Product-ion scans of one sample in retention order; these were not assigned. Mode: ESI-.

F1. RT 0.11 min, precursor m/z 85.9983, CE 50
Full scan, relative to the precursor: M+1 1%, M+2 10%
BEGIN PEAKS
85.998  9999
86.024  239
END PEAKS

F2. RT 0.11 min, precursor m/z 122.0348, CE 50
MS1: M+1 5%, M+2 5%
BEGIN PEAKS
51.412  9999
56.776  9916
59.575  9447
62.253  8305
81.220  9237
99.079  9208
117.101  9257
119.534  9501
END PEAKS

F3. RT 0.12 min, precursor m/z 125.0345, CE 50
BEGIN PEAKS
61.043  5688
73.913  7060
73.935  6586
110.047  9999
125.034  8861
END PEAKS

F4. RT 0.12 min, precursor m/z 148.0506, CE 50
BEGIN PEAKS
62.085  9052
79.107  8969
127.146  9618
148.051  9999
END PEAKS

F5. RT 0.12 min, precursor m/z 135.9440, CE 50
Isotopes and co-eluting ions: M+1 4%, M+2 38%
BEGIN PEAKS
109.941  9999
135.944  1306
END PEAKS

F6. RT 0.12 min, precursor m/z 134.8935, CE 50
BEGIN PEAKS
99.925  984
134.894  9999
END PEAKS

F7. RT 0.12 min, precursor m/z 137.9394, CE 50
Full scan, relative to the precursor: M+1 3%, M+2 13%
BEGIN PEAKS
111.936  9999
137.940  963
END PEAKS

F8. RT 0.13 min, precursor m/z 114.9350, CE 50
BEGIN PEAKS
71.013  384
73.040  267
97.930  3225
104.856  165
107.043  177
111.998  180
114.935  9999
END PEAKS

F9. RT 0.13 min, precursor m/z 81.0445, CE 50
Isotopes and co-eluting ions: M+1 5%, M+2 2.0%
BEGIN PEAKS
64.018  814
65.013  2897
81.045  9999
END PEAKS

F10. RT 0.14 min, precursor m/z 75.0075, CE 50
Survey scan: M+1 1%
BEGIN PEAKS
58.491  560
59.966  1183
62.012  577
65.536  538
75.008  9999
END PEAKS

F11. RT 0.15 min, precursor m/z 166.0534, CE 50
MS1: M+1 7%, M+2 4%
BEGIN PEAKS
79.956  9999
80.964  600
166.053  3318
END PEAKS

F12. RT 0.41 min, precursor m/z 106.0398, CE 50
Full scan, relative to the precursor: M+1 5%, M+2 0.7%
BEGIN PEAKS
64.018  1846
65.013  1988
79.029  97
106.040  9999
END PEAKS

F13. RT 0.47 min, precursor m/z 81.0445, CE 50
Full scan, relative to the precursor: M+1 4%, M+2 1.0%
BEGIN PEAKS
64.018  842
65.013  3435
81.045  9999
END PEAKS

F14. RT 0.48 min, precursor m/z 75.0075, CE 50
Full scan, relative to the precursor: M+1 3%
BEGIN PEAKS
51.367  1202
58.596  1330
59.966  4052
69.925  1666
71.765  1157
75.008  9999
END PEAKS

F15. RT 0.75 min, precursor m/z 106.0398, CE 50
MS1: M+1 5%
BEGIN PEAKS
50.938  85
50.953  83
64.018  1719
65.013  2234
75.051  97
85.990  87
106.040  9999
END PEAKS

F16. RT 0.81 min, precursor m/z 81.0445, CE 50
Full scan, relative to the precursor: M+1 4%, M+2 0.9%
BEGIN PEAKS
64.018  773
65.013  3610
81.045  9999
END PEAKS

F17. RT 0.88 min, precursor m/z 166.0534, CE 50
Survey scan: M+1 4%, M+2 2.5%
BEGIN PEAKS
79.956  9999
80.964  561
166.054  3447
END PEAKS

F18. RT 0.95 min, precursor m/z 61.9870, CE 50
BEGIN PEAKS
61.987  9999
END PEAKS

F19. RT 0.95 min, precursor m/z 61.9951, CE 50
BEGIN PEAKS
61.987  9999
END PEAKS

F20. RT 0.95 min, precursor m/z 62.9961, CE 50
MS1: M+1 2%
BEGIN PEAKS
62.996  9999
END PEAKS

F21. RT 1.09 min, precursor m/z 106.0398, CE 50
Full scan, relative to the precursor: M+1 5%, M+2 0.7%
BEGIN PEAKS
64.018  1639
65.013  2225
79.029  159
106.040  9999
END PEAKS

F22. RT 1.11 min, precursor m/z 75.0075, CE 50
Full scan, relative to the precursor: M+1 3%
BEGIN PEAKS
57.692  1152
59.966  3964
60.284  1225
63.549  1243
64.504  1199
65.819  1401
65.925  1338
71.860  1300
75.008  9999
END PEAKS

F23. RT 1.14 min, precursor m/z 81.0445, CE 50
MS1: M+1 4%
BEGIN PEAKS
64.018  819
65.013  3215
65.960  107
68.002  123
81.045  9999
END PEAKS

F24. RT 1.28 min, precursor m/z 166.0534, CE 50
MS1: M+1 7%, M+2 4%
BEGIN PEAKS
79.956  9999
80.964  579
166.053  3076
END PEAKS

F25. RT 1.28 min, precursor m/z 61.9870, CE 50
BEGIN PEAKS
61.987  9999
61.995  1340
END PEAKS

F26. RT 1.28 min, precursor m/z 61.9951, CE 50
BEGIN PEAKS
61.987  9999
61.995  1351
END PEAKS

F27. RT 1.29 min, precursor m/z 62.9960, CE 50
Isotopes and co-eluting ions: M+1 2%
BEGIN PEAKS
62.996  9999
END PEAKS

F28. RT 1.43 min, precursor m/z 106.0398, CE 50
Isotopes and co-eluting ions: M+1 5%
BEGIN PEAKS
54.018  85
63.090  96
64.018  1809
65.013  2168
65.897  107
69.993  105
79.029  94
106.040  9999
END PEAKS

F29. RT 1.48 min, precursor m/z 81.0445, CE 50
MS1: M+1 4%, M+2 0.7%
BEGIN PEAKS
64.018  734
65.013  3586
81.045  9999
END PEAKS

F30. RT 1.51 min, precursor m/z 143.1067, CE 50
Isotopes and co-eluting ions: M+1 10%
BEGIN PEAKS
56.966  1220
60.076  1257
62.014  1073
101.094  1251
123.948  1377
130.926  1274
143.107  9999
END PEAKS

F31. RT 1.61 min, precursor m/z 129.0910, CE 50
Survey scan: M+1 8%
BEGIN PEAKS
79.998  1266
95.060  1282
108.056  1230
116.089  1443
123.903  1445
129.091  9999
END PEAKS

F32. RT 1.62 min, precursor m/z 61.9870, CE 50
BEGIN PEAKS
61.987  9999
61.995  1540
END PEAKS

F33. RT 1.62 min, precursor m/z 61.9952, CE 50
BEGIN PEAKS
61.987  9999
61.995  1548
END PEAKS

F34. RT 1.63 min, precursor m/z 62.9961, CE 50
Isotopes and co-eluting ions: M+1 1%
BEGIN PEAKS
60.992  70
62.996  9999
END PEAKS

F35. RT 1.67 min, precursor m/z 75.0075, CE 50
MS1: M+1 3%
BEGIN PEAKS
57.349  1289
59.966  2846
60.511  1047
60.541  1553
63.090  1847
63.782  1231
68.714  1472
72.890  1395
75.008  9999
75.010  2048
END PEAKS

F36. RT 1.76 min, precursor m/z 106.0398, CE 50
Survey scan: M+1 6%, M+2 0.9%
BEGIN PEAKS
58.052  82
64.018  1961
65.013  2275
79.029  122
85.002  97
106.040  9999
END PEAKS

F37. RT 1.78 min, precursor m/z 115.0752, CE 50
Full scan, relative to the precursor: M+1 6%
BEGIN PEAKS
65.884  477
79.042  436
115.075  9999
END PEAKS

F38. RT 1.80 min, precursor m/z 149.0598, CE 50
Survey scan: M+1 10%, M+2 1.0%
BEGIN PEAKS
56.210  1431
58.149  1387
63.150  1586
63.179  1304
63.622  1274
65.739  1452
68.315  1542
75.145  1872
89.260  1362
102.600  1525
105.070  9999
149.060  4702
END PEAKS

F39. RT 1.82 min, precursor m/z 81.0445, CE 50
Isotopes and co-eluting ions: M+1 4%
BEGIN PEAKS
63.058  113
63.074  152
64.018  773
65.013  3344
81.045  9999
END PEAKS

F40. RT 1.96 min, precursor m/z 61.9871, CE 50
BEGIN PEAKS
61.987  9999
61.995  1797
END PEAKS

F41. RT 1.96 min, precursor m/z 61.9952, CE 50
BEGIN PEAKS
61.987  9999
61.995  1653
END PEAKS

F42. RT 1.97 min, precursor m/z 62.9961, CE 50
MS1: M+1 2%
BEGIN PEAKS
62.996  9999
END PEAKS

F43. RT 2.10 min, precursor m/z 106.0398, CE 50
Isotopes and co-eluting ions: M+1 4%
BEGIN PEAKS
64.018  1797
65.013  2342
71.081  103
71.103  104
79.029  150
81.998  97
106.040  9999
END PEAKS

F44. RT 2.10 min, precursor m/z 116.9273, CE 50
BEGIN PEAKS
73.028  175
99.925  4162
116.927  9999
END PEAKS

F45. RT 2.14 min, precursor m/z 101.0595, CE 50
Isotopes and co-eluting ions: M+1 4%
BEGIN PEAKS
56.937  229
59.984  214
84.950  387
101.060  9999
END PEAKS

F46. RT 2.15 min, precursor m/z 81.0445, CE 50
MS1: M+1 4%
BEGIN PEAKS
57.910  99
62.943  102
64.018  786
65.013  3125
74.907  128
74.971  102
74.989  126
81.045  9999
END PEAKS

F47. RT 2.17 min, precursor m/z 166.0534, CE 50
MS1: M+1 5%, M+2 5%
BEGIN PEAKS
79.956  9999
80.964  615
166.054  3174
END PEAKS

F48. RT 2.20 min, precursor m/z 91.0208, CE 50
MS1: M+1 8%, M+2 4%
BEGIN PEAKS
59.966  1074
74.990  9999
75.961  322
91.021  868
END PEAKS

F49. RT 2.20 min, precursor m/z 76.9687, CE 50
BEGIN PEAKS
59.966  392
76.969  9999
END PEAKS

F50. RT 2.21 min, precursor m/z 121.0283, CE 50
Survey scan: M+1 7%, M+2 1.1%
BEGIN PEAKS
56.076  437
93.033  587
97.066  604
121.028  9999
END PEAKS

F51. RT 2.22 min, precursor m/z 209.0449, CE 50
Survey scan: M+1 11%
BEGIN PEAKS
120.021  2228
121.028  9999
END PEAKS

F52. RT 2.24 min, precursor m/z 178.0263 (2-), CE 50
BEGIN PEAKS
91.018  1097
113.417  713
120.021  9999
121.028  803
123.956  897
136.015  1204
167.049  1380
196.052  967
215.721  817
215.730  1070
215.739  1431
215.748  987
219.924  2044
219.937  757
END PEAKS

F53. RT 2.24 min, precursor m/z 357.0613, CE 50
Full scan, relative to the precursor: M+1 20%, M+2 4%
BEGIN PEAKS
121.028  9999
181.065  545
END PEAKS

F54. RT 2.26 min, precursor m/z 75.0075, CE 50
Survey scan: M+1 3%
BEGIN PEAKS
54.563  534
55.584  627
58.031  663
58.976  651
59.838  609
59.966  9999
60.185  591
60.200  591
65.452  652
67.751  646
68.313  602
69.215  635
70.188  623
75.007  3542
END PEAKS

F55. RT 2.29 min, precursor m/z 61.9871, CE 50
BEGIN PEAKS
61.987  9999
61.995  1866
END PEAKS

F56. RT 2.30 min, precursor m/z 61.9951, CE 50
BEGIN PEAKS
61.987  9999
61.995  1970
END PEAKS

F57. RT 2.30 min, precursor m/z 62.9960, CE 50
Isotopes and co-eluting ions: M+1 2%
BEGIN PEAKS
62.996  9999
END PEAKS

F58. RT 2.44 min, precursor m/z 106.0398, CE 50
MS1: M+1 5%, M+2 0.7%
BEGIN PEAKS
56.081  136
64.018  1434
65.013  2287
93.958  154
106.040  9999
END PEAKS

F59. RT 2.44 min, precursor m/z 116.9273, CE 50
BEGIN PEAKS
99.925  4741
116.927  9999
END PEAKS

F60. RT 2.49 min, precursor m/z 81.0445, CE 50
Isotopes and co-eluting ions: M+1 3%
BEGIN PEAKS
62.914  122
64.018  848
65.013  3557
81.045  9999
END PEAKS

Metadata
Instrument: Q Exactive
Preparation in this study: Cells on glass fiber filters extracted with 40:40:20 methanol:acetonitrile:water with 0.01% formic acid, dried, reconstituted in water; HILIC (SeQuant ZIC-pHILIC) LC-MS on Q Exactive HF-X, polarity switching, 60-900 m/z.
Run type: pooled QC
Method: HILIC negative mode
Run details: material: Bacterial cells; chromatography: HILIC; SeQuant ZIC- pHILIC (150 x 2.1mm,5um)
Study: Homarine catabolism: Ruegeria pomeroyi DSS-3 comparative metabolomics under homarine and glucose supported growth
